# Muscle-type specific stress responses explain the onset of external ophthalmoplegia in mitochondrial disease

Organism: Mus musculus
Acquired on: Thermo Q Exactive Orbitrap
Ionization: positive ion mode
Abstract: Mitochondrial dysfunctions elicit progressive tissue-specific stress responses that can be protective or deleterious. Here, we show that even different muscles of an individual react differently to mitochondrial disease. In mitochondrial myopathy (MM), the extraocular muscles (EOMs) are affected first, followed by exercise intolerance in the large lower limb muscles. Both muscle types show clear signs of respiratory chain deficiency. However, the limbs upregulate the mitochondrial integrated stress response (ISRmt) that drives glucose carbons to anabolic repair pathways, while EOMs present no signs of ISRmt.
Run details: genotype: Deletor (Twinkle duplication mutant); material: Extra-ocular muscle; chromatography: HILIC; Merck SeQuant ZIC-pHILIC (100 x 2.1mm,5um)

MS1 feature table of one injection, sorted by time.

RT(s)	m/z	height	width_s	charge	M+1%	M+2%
1205	197.017	1.3e5	117	-	-	-
1208	58.065	1.8e5	13	-	-	-
1208	212.103	1.0e5	30	-	-	-
1208	157.028	7.8e4	212	-	-	-
1211	118.082	9.5e4	20	-	-	-
1214	139.018	1.6e6	19	-	-	-
1214	104.071	1.3e6	18	-	-	-
1214	141.051	2.0e5	141	-	-	-
1214	58.065	1.6e5	6	-	-	-
1215	171.959	2.1e5	186	-	-	-
1215	215.094	1.1e5	143	-	-	-
1215	212.087	8.4e4	41	-	-	-
1218	58.065	1.6e5	6	-	-	-
1219	260.997	8.6e4	185	-	-	-
1220	136.022	5.6e5	20	-	-	-
1220	83.060	5.2e5	11	-	-	-
1220	139.123	3.8e5	23	-	-	-
1226	114.066	1.4e6	31	-	-	-
1226	58.065	1.8e5	8	-	-	-
1226	231.116	1.3e5	258	-	-	-
1227	139.018	1.6e6	12	-	-	-
1227	104.071	1.3e6	13	-	-	-
1227	97.991	8.2e5	108	-	-	-
1227	83.060	5.5e5	18	-	-	-
1227	143.040	4.9e5	66	-	-	-
1227	102.091	4.4e5	18	-	-	-
1227	139.123	3.9e5	10	-	-	-
1227	119.040	3.4e5	147	-	-	-
1227	217.008	1.6e5	173	-	-	-
1229	201.030	1.1e5	120	-	-	-
1229	213.094	7.8e4	135	-	-	-
1232	58.065	1.7e5	5	-	-	-
1233	136.022	4.7e5	7	-	-	-
1235	112.087	8.2e5	17	-	-	-
1236	102.091	4.0e5	25	-	-	-
1236	132.077	1.5e5	10	-	-	-
1237	136.022	5.3e5	24	-	-	-
1237	284.197	4.3e5	420	-	-	-
1237	212.106	9.8e4	104	-	-	-
1239	196.080	9.0e4	131	-	-	-
1240	139.123	4.0e5	8	-	-	-
1245	139.123	4.1e5	19	-	-	-
1245	58.065	1.7e5	40	-	-	-
1245	140.997	9.1e4	260	-	-	-
1246	118.082	1.0e5	36	-	-	-
1254	97.991	8.1e5	24	1	3	-
1254	148.097	3.0e5	67	-	-	-
1255	139.018	1.5e6	31	-	-	-
1255	197.008	3.2e5	285	-	-	-
1256	212.986	2.0e5	127	-	-	-
1257	247.961	1.0e5	158	-	-	-
1257	291.069	8.7e4	141	-	-	-
1260	132.077	1.5e5	11	-	-	-
1260	137.984	9.3e4	136	-	-	-
1262	74.094	1.3e5	25	-	-	-
1263	114.066	1.5e6	31	-	-	-
1263	69.045	3.3e5	182	-	-	-
1264	59.061	1.5e6	68	-	-	-
1264	104.071	1.3e6	45	-	-	-
1264	112.087	8.3e5	54	-	-	-
1267	98.984	1.4e5	7	-	-	-
1269	251.000	2.8e5	21	-	-	-
1269	111.092	1.3e5	26	-	-	-
1269	143.154	9.4e4	187	-	-	-
1269	174.992	8.3e4	23	-	-	-
1269	428.276	8.0e4	23	-	-	-
1270	344.035	1.8e5	23	-	-	-
1270	252.997	1.7e5	23	-	-	-
1271	331.002	7.6e5	21	-	-	-
1271	372.066	3.0e5	19	-	-	-
1271	374.063	2.8e5	19	1	12	31
1271	288.253	2.4e5	24	1	18	-
1271	436.342	1.9e5	17	1	28	-
1271	346.032	1.9e5	23	-	-	-
1271	223.097	1.4e5	21	-	-	-
1271	286.958	8.5e4	21	-	-	-
1271	283.148	8.1e4	23	-	-	-
1271	332.999	7.6e4	21	-	-	-
1273	149.023	6.0e5	20	-	-	-
1273	391.284	3.8e5	21	-	-	-
1273	115.123	1.8e5	35	-	-	-
1273	177.055	1.6e5	21	-	-	-
1273	163.075	1.1e5	23	-	-	-
1273	284.961	1.1e5	21	-	-	-
1273	416.373	1.0e5	19	-	-	-
1273	488.395	9.4e4	17	-	-	-
1274	279.159	3.7e5	23	-	-	-
1274	227.201	7.7e4	30	-	-	-
1275	83.060	1.3e6	21	-	-	-
1275	464.374	2.4e5	15	1	32	-
1275	388.342	1.3e5	19	-	-	-
1276	516.426	1.5e5	15	1	37	-
1276	332.006	8.2e4	21	-	-	-
1277	132.077	2.1e5	5	-	-	-
1277	200.201	1.2e5	18	-	-	-
1279	419.316	5.4e5	21	1	28	-
1279	228.232	2.4e5	23	1	19	-
1279	113.107	2.3e5	30	-	-	-
1279	680.480	1.5e5	11	1	34	-
1279	220.170	1.1e5	18	-	-	-
1280	338.342	1.0e6	19	1	23	4
1280	256.264	1.9e5	19	1	21	-
1280	327.078	1.5e5	18	-	-	-
1280	544.457	1.5e5	14	-	-	-
1280	392.288	1.2e5	18	-	-	-
1280	214.126	1.0e5	17	-	-	-
1280	383.400	1.0e5	15	-	-	-
1280	282.279	8.7e4	17	-	-	-
1280	144.138	8.5e4	41	-	-	-
1281	366.373	1.3e5	22	-	-	-
1281	448.213	8.4e4	20	-	-	-
1283	226.123	1.5e5	19	-	-	-
1285	225.196	7.8e4	22	-	-	-
1286	122.097	1.2e5	20	-	-	-
1286	548.504	9.1e4	12	1	43	-
1286	190.957	7.8e4	29	-	-	-
1287	163.123	8.7e4	29	-	-	-
1289	83.060	1.9e6	12	-	-	-
1289	198.185	8.0e5	22	1	13	-
1289	404.187	2.3e5	22	1	31	-
1292	264.124	1.6e5	30	1	16	-
1293	158.097	6.6e5	20	1	12	-
1293	222.103	3.1e5	18	1	15	-
1294	83.060	1.9e6	7	-	-	-
1297	104.071	1.2e6	20	-	-	-
1298	82.053	5.6e5	20	-	-	-
1299	160.112	9.3e4	20	-	-	-
1303	233.111	2.5e5	18	1	18	-
1303	213.102	1.2e5	17	1	25	-
1309	114.066	1.7e6	12	-	-	-
1309	104.071	1.6e6	12	-	-	-
1309	203.184	9.8e4	59	-	-	-
1311	198.128	1.8e5	19	-	-	-
1315	202.180	1.0e6	59	-	-	-
1316	288.150	1.3e5	24	1	30	-
1317	104.071	1.7e6	18	-	-	-
1319	300.992	2.3e5	20	1	16	-
1323	193.002	8.6e4	68	-	-	-
1329	114.066	1.7e6	40	-	-	-
1339	104.071	1.4e6	17	-	-	-
1339	82.053	1.2e6	52	-	-	-
1339	81.045	5.0e5	80	-	-	-
1348	104.071	1.1e6	5	-	-	-
1354	104.071	1.1e6	8	-	-	-
1363	82.053	1.2e6	17	-	-	-
1364	114.066	1.5e6	17	-	-	-
1366	104.071	1.3e6	8	-	-	-
1371	82.053	1.1e6	5	-	-	-
1375	132.077	1.7e5	5	-	-	-
1390	114.066	1.5e6	24	-	-	-
1401	104.071	1.4e6	37	-	-	-
1401	82.053	1.4e6	32	-	-	-
1405	104.107	1.0e5	8	-	-	-
1426	132.077	4.6e5	6	-	-	-
